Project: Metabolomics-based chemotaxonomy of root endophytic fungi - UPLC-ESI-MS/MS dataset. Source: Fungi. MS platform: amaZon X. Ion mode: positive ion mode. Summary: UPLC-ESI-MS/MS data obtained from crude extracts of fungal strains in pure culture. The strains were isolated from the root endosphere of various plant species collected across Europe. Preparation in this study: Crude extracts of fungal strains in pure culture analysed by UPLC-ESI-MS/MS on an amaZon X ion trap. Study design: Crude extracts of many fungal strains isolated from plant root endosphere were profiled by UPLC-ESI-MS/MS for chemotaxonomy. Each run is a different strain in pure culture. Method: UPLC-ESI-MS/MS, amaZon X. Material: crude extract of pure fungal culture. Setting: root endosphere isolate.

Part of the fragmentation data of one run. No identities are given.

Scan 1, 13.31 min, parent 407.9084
strong (>30%): 363.2849 391.2665 267.1205 283.0862 265.0845 365.2539 237.1217 281.1033 255.1430 389.2845 268.1644 223.0822 225.1231
medium (5-30%): 243.1709

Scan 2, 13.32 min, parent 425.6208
strong (>30%): 407.2698 409.3008 283.1459 408.3019 255.1303 379.2936
medium (5-30%): 397.2797 381.2504 309.1962 299.1879 301.1721 337.1929 281.1832 285.1294

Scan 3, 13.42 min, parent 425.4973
strong (>30%): 407.2794 406.3106 408.2941 283.1177 405.2909
medium (5-30%): 255.1335 379.3159 299.1351 337.2145 300.1094 409.3488 239.0942 284.1257 301.1249

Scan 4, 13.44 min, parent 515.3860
strong (>30%): 435.3499 477.2742 497.2158 496.2570 455.2258 422.4554
medium (5-30%): 436.2976 513.3272 257.2460 495.2784 256.2676 496.5114 498.1096 396.3579

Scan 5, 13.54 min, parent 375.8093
strong (>30%): 249.1258 251.1533
medium (5-30%): 250.1185 223.1156 277.1658 252.1563 209.1141 291.1866 157.0928 305.2227 235.1026 263.1572 221.1029 195.0645

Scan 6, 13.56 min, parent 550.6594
strong (>30%): 294.2567
medium (5-30%): 300.2513 295.2320 532.4680 282.2464
weak (<5%): 301.2610 533.4335 195.0310 531.3219 265.2292 296.2390 514.4813 267.1060 264.3330

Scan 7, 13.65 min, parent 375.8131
strong (>30%): 249.1447 251.1566 250.1528
medium (5-30%): 157.0833 223.1669 293.2221 225.1070 211.1350 209.1460 159.1259 305.1777 263.1397 182.0626 277.1658

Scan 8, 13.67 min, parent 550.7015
strong (>30%): 296.2965 294.2634
medium (5-30%): 297.2784 298.2613 532.5127 295.3147 533.5435 300.2796 280.2465 507.3255 449.2510
weak (<5%): 313.2536 531.2401 282.2971

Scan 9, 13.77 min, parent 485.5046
strong (>30%): 467.4199 466.2694 441.3149 328.3968 438.2914 305.1405 411.3182 393.2346 473.2196 308.1470 453.2094 255.1165 443.3368
medium (5-30%): 310.9594

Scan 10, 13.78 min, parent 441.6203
strong (>30%): 423.2629 233.1576 287.2124 215.0719 424.2893 395.2167 235.1703 189.0040 405.1422 405.3588 178.0843 339.1694 159.1253 315.1497

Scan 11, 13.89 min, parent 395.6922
strong (>30%): 311.1986 377.2701 293.1946
medium (5-30%): 269.1760 251.1700 307.2152 378.2782 312.1922 325.1957 283.2013 241.1471 227.0948 253.2206 294.2403

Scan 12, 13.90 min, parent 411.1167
strong (>30%): 285.1692 287.2156 393.2783 283.1086 353.2481 269.1718 190.0536
medium (5-30%): 392.2679 375.2257 323.1989 394.2159 286.1402 391.3068 341.2679

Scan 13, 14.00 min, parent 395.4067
strong (>30%): 377.2602 311.1801 293.2127 269.1689 375.2971
medium (5-30%): 251.1342 325.2185 307.2070 253.1521 376.2292 267.1777 241.1003 283.1721 185.1125

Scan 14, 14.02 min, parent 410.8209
strong (>30%): 285.1481 391.2611 393.2951 283.1433 190.0495 392.2469 339.1483
medium (5-30%): 286.1320 353.2637 162.1128 191.0285 189.1191 163.1048 287.1420

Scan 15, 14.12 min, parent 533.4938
strong (>30%): 431.2948 372.2269
medium (5-30%): 415.2811 373.2726 432.3052 371.3002 475.2376 345.2024 429.3110 416.2421 413.2336
weak (<5%): 303.1613 433.3300 473.2912

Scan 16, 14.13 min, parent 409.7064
strong (>30%): 283.1315 190.0345 391.2769
medium (5-30%): 162.0671 285.1320 289.0752 284.1318 392.3039 393.2749 269.1748 134.0719 267.1599 321.2009 191.0698

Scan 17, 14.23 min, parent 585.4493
strong (>30%): 467.1956 481.2367 293.1909 468.2285 355.2450
medium (5-30%): 311.1088 482.2281 397.2135 294.1249 525.3240 356.2201 439.1674 423.2268 224.9935

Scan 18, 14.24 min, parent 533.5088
strong (>30%): 251.1005 431.2666 372.2608 515.3255
medium (5-30%): 373.2854 432.3127 516.3201 233.0554 415.2521 475.3265 303.1521 473.2466 503.5509 514.1495

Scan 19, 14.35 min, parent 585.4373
strong (>30%): 293.1719
medium (5-30%): 567.4219 467.2025 294.2029 355.2278 415.3123 481.2608 568.3434 549.3401 397.1965 469.2104 473.2935 548.6515 398.1887

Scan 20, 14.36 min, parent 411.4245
strong (>30%): 393.3045 283.1520 190.0752
medium (5-30%): 394.2886 284.1046 289.0657 269.1522 162.0869 268.1775 185.0580 267.1097 375.4008 335.1518 191.0493

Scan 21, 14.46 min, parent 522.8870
strong (>30%): 298.3282 270.3286 360.2690 419.3389
medium (5-30%): 374.2448 504.3127 417.2926 332.2803 393.2769 299.2970 271.3127 465.3589 505.4268 314.2573

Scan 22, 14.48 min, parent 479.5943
strong (>30%): 197.0746
medium (5-30%): 459.2559 271.1812 460.3180 461.2534 198.0323 367.3159 385.3193 462.3765
weak (<5%): 462.1991 350.3279 329.1879 432.1612 421.3033

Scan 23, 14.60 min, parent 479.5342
strong (>30%): 197.0825
medium (5-30%): 463.3434 458.2683 198.0724 461.3436 457.2417 460.2747 380.3328 265.1857 384.1862 462.4515 393.2421 239.0693 459.3114

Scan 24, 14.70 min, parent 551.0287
strong (>30%): 298.3311
medium (5-30%): 377.2821 299.2673 378.2542 461.3061 439.3205 491.3132 465.2275 296.3559 535.3557
weak (<5%): 417.2713 505.3146 443.8207 493.5433

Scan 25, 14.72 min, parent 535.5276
strong (>30%): 433.3076 374.2705
medium (5-30%): 417.2710 375.2960 434.2724 255.1282 373.2520 477.3216 347.2404 330.2571
weak (<5%): 415.3469 391.2426 305.0876 431.2695

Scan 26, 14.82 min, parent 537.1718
strong (>30%): 255.1260
medium (5-30%): 197.1086 256.1085 433.2667 491.4173 213.0517 374.2751
weak (<5%): 375.2198 477.2817 214.1076 492.3914 297.1557 418.2072 447.3334

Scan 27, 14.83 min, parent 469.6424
strong (>30%): 339.1118 413.3131 371.1780 433.4203 427.8063 420.2550 427.2653 370.1942 418.1834 450.3824 394.3973 283.1355 440.1780 270.1907

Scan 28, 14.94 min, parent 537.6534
strong (>30%): 255.1039
medium (5-30%): 256.1039 197.0629 497.2057 213.0984
weak (<5%): 233.1023 518.3975 299.0608 271.1839 331.2828 479.2374 199.1348 491.4403 299.2455

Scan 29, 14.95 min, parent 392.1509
strong (>30%): 265.1603 266.1477 267.1184 173.1098
medium (5-30%): 307.1527 321.1794 251.1259 223.1375 225.1279 268.1673 237.1762 211.1004 231.1801 373.2403

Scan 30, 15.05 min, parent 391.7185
strong (>30%): 265.1265 266.1363 267.1534 173.1281
medium (5-30%): 321.1918 375.2352 237.1473 247.1211 307.2041 279.1058 199.0525 239.1387 251.1226 268.1264

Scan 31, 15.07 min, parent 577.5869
strong (>30%): 185.0841
medium (5-30%): 575.3237 560.4381 183.1266 186.0394
weak (<5%): 395.1469 562.5676 558.4042 250.0032 341.2289 456.3029 377.2649 236.0393 405.2997

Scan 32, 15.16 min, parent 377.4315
strong (>30%): 293.1900 251.1544
medium (5-30%): 253.1367 294.1733 307.2037 283.1959 197.1099 252.1863 297.2115 157.0674 269.2223 223.1766 237.1377 183.1334

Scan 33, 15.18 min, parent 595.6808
strong (>30%): 313.1751
medium (5-30%): 271.1134 255.0902 314.1578 315.1634 483.3529
weak (<5%): 213.0951 311.1699 481.2591 272.1175 539.2406 485.3587 367.3033 312.1289

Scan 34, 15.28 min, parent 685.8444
strong (>30%): 283.2095 617.4521 428.3286 357.3973 487.3039 639.3658 544.8656 620.3655 341.3029 649.2718 515.3594 640.8655 429.4904 495.2719

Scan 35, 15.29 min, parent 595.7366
strong (>30%): 313.1414
medium (5-30%): 255.1335 271.1262 314.1812 317.1215
weak (<5%): 256.1614 185.1569 318.1714 213.0956 272.0773 579.3301 315.0942 311.1693 575.9286

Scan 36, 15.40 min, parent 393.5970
strong (>30%): 268.1603 269.1185
medium (5-30%): 267.1700 211.1287 335.2148 251.1406 199.1299 309.1961 270.1522 213.1831 375.2615
weak (<5%): 283.2025 265.2120 225.0957

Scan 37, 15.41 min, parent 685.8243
strong (>30%): 515.3789 532.3032 364.7473 553.4910 331.6782 666.3298 665.2753 640.4014 439.3301 329.1777 345.1293 667.4281 495.3971 683.2342

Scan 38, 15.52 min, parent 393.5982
strong (>30%): 268.1579 269.1500
medium (5-30%): 267.1834 335.2505 211.1630 199.1106 251.1671 253.1321 375.2715
weak (<5%): 270.1307 225.1572 309.1499 291.2439 235.1084

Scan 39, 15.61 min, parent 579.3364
strong (>30%): 519.3572 297.1482 520.3136
medium (5-30%): 333.2138 461.4766 237.0486 331.2690 299.1586 334.1845 185.0621 239.1380 449.2844 255.1022 577.4162

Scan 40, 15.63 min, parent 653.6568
strong (>30%): 371.2038 313.1876
medium (5-30%): 329.1566 372.1940 271.1163 373.2012 635.5157 314.1905 634.4850
weak (<5%): 317.2454 604.6160 633.7349 331.1655 582.1157

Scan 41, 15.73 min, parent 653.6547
strong (>30%): 371.1956 313.1392
medium (5-30%): 329.1991 372.2081 317.2108 633.4231 634.3374 373.2454 330.1536 271.0753 651.4296 635.4203 314.1920 483.1293

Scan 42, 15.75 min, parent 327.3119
strong (>30%): 186.1808 199.0325 231.0783 230.0896
medium (5-30%): 295.0479 187.2331 239.1556 159.0235 283.2090 228.9441 184.2106 232.2331 306.0755 246.2444

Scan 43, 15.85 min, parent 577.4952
strong (>30%): 559.3550 185.1182 575.3236 560.3654 415.2049
medium (5-30%): 519.3934 463.4131 416.2795 561.4050 394.1786 393.2418 261.2898 437.3258 415.4357

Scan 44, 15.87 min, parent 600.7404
strong (>30%): 393.2534 375.2704 349.1736
medium (5-30%): 394.2033 376.2570 563.3163 249.2106 583.4359 319.1917 581.2843 415.2019 459.3553 582.4030 263.1674

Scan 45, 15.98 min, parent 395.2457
strong (>30%): 269.1275
medium (5-30%): 268.1486 377.2581 270.1729 337.2592 311.1752 271.1663 173.1176 283.1889 335.2163 253.1378 241.1569 213.1653 227.1445

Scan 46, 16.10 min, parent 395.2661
strong (>30%): 269.1744 268.1509
medium (5-30%): 377.2751 267.2341 375.2863 251.1199 311.1970 335.2705 199.0771 337.2225 325.2488 215.1015 249.1735 293.2336

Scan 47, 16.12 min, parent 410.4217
strong (>30%): 283.1389 190.0549
medium (5-30%): 162.0796 289.0620 134.1049 284.1427 191.0483
weak (<5%): 391.2636 288.1019 290.0446 393.1990 364.3248 323.2963 195.1783

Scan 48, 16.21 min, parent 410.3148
strong (>30%): 283.1240 190.0530 162.0952
medium (5-30%): 284.1258 288.8553 289.1107 134.1104 191.0864 322.2672
weak (<5%): 336.2052 337.1855 391.2433 163.1739 288.1866

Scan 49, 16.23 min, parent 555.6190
strong (>30%): 519.3966 520.3457
medium (5-30%): 461.3851 462.4008
weak (<5%): 323.3544 237.0448 327.1500 273.0854 521.4690 537.2686 371.1246 536.4189 521.2613 538.3450

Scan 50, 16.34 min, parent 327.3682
strong (>30%): 186.2051 231.0535 198.9911
medium (5-30%): 230.0788 299.1040 187.1433 295.0574 307.1805 155.0772 191.0877 159.0162 131.1071 313.0748 310.3176

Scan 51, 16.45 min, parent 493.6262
strong (>30%): 475.3575 381.2420 261.2070
medium (5-30%): 279.2111 476.3594 243.2036 382.2653 244.2085 262.1940 269.1265 280.1666 313.2514
weak (<5%): 219.2101 474.3031

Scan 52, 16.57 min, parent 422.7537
strong (>30%): 336.2557 337.2469 134.1072
medium (5-30%): 148.1060 322.2009 296.2242 351.2650 338.2546 350.2197 195.0573 135.1117
weak (<5%): 377.2970 297.2287 324.2375

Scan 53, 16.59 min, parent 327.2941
strong (>30%): 186.1761 231.0660 199.0175 230.0648
medium (5-30%): 295.1674 316.8052 245.0740 232.0812 187.2124 265.0850 292.1781 305.1469 195.0743 173.0528

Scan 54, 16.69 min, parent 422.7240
strong (>30%): 336.2463 337.2449
medium (5-30%): 134.1248 148.1461 350.2855 351.2675 322.2664
weak (<5%): 338.3098 296.2639 195.1237 364.3069 162.0749 135.0926 149.0674

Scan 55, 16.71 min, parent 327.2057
strong (>30%): 186.2012 199.0240 231.0812 295.1508 230.0063
medium (5-30%): 131.1199 308.2208 299.0997 215.0998 191.0101 246.0205 195.0539 199.8769 300.1622

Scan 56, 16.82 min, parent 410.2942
strong (>30%): 283.1716 190.0716 162.1033
medium (5-30%): 289.1063 284.1678 134.0881 191.1046
weak (<5%): 288.2747 163.0731 391.3172 363.2433 376.3082 379.1623 289.9891

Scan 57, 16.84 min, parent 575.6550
strong (>30%): 556.4860 393.1392 377.2841 453.3103 558.4745
medium (5-30%): 340.1429 557.5384 319.2046 538.4254 559.3599 276.1659 323.2950 433.2173 279.1008

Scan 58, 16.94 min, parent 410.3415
strong (>30%): 283.1667 190.0419 162.0895
medium (5-30%): 289.0643 284.1376 191.0593 134.0959
weak (<5%): 288.1137 163.0580 391.2494 363.2986 285.1691 287.2639 282.7032

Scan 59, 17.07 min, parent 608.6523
strong (>30%): 354.3415 355.0261 551.3491 589.4763 592.3551 590.3727 268.8808
medium (5-30%): 350.3246 361.2830 367.1176 590.7380 421.3018 339.1848 438.1790

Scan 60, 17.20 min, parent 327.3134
strong (>30%): 186.1843 199.0265 231.0592
medium (5-30%): 230.0405 131.0572 191.0854 308.2088 265.2455 285.1049 184.1744 300.1818 314.1642 272.3200 293.0303

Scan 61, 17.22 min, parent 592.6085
strong (>30%): 336.2943 574.4573 575.4688
medium (5-30%): 337.2487 590.4454 573.3518 338.2501 576.4623 545.6549 531.2626 558.4769 549.4165 529.2939 185.1418

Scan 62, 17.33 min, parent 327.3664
strong (>30%): 186.2021 199.0646 231.0904
medium (5-30%): 295.0472 187.2023 230.0562 131.0533 272.0305 229.0628 313.0571 310.3273 293.0599 191.0536 299.2199

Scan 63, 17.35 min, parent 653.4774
strong (>30%): 259.0513 649.3855 327.1078
medium (5-30%): 483.2417 651.4211 621.4149 199.0873 501.3914 497.1863 625.4524 339.2189 619.3820 648.3085 636.4316

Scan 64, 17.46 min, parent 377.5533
strong (>30%): 293.1814 251.1427
medium (5-30%): 294.1969 253.1162 307.1737 297.1778 283.1781 252.1586 269.1920 213.1310 183.1070 195.1112 237.1532 197.0824

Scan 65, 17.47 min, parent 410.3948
strong (>30%): 283.1642 190.0475 162.1001
medium (5-30%): 289.0544 284.1411 134.1172
weak (<5%): 191.0022 163.1199 290.0938 391.2426 363.3823 383.0765 379.1800 364.2121

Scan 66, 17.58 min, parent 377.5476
strong (>30%): 293.1683 251.1829 307.2141
medium (5-30%): 253.1432 297.2451 335.2791 294.1994 197.0394 237.0831 252.1391 279.1312 213.1598 283.1875 269.1658

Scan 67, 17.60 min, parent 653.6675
strong (>30%): 259.0649 327.0964
medium (5-30%): 260.0687 501.3128 483.2578 497.2269 527.3023 623.3924 621.4108 640.2737 622.3346 625.3763 337.1580 651.3824

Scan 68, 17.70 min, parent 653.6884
strong (>30%): 259.0764 327.1451
medium (5-30%): 485.1938 526.1656 328.1145 311.0936 312.0988 496.3657 621.3856 231.0604 260.0781 199.0979 319.9080 622.2382

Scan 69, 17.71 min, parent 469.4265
strong (>30%): 339.1476 337.1134 340.0710 341.1639 335.1786 427.2877 433.7635 300.2233 392.1411 328.1721 385.2057 329.1679 412.2310 413.2549

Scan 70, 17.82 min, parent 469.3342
strong (>30%): 339.1418 337.1370 328.1933 300.2655 340.1119 413.2841 341.2044 406.1660 335.1412 338.1521 398.2116 385.2430
medium (5-30%): 427.3033 405.2006

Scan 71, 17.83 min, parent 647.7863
strong (>30%): 441.2567 591.3326 385.2007
medium (5-30%): 442.2343 592.3901 329.1323 347.1500 291.1351 235.0411 386.1983 273.0680
weak (<5%): 535.3639 348.1311 403.1714

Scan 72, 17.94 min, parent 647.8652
strong (>30%): 441.2552 591.3407 385.1744
medium (5-30%): 442.2863 329.1337 592.3459 235.0088 347.1443 386.2531 291.0565 535.2764 330.1733 403.2280 423.2403

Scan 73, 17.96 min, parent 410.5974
strong (>30%): 283.1473 190.0600 162.0656
medium (5-30%): 289.0812 284.1531 191.0022 134.0879
weak (<5%): 290.0698 377.2313 383.1488 163.1235 288.3326 367.7289 408.7154

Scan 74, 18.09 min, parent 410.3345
strong (>30%): 283.1333 190.0424 162.0799
medium (5-30%): 284.1176 289.0520 134.0970 191.0653
weak (<5%): 287.1267 391.2612 377.3206 335.1410 406.7729 163.0694 267.0918

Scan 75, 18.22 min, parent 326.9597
strong (>30%): 198.9872 231.0672 230.1009 244.9375
medium (5-30%): 245.9250 303.9201 173.1614 131.0746 213.0582 318.1157 302.7781 293.0090 253.9623 308.2297

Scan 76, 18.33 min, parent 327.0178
strong (>30%): 199.0590 231.1130 302.8155 295.1962 244.9217 230.0161
medium (5-30%): 281.2235 304.6794 320.8367 313.0459 262.9596 279.7641 307.1777 282.0558

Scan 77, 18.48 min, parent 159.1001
strong (>30%): 149.9350 141.9470 114.9818
medium (5-30%): 147.9599 139.9610 138.9879 135.8928 112.9319 149.0009 125.0097

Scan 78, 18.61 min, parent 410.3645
strong (>30%): 283.1647 190.0552
medium (5-30%): 162.1046 289.0657 284.1733 134.1352 191.0689
weak (<5%): 163.1041 289.8991 288.2198 318.7177 387.8289 379.2599 338.8287

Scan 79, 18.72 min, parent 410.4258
strong (>30%): 283.1609 190.0694
medium (5-30%): 162.1017 289.1173 284.1262 191.0694 134.0477
weak (<5%): 290.0059 163.1564 319.9171 404.1541 390.2078 156.0476 245.0596

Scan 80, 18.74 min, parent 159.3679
strong (>30%): 114.9622 141.9720 128.9606
medium (5-30%): 113.0550 107.9820 135.8810 139.9147 148.0149 149.9597 149.0417 140.9560

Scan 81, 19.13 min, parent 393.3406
strong (>30%): 268.1566 376.2422 269.1324 267.1565
medium (5-30%): 251.1370 335.2422 375.2708 197.0713 253.0862 241.1118 212.9792 265.1346 211.0932 377.2748

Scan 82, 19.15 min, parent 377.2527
strong (>30%): 251.1397 159.1910 157.1295 293.1920
medium (5-30%): 249.1064 171.0856 197.1315 374.0815 211.1073 223.1832 253.1279 142.1730 250.1159 252.1892

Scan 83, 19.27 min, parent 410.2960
strong (>30%): 283.1703 190.0479
medium (5-30%): 162.0694 284.1726 289.0504 134.1120 191.0514
weak (<5%): 288.1400 285.1648 163.0374 287.1141 393.2091 288.7006 381.2876

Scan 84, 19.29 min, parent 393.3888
strong (>30%): 268.1578 269.0876 251.2116 335.2251
medium (5-30%): 309.1566 267.1307 241.1060 349.9340 280.0224 365.8364 295.2936 210.1154 253.0857 374.2084
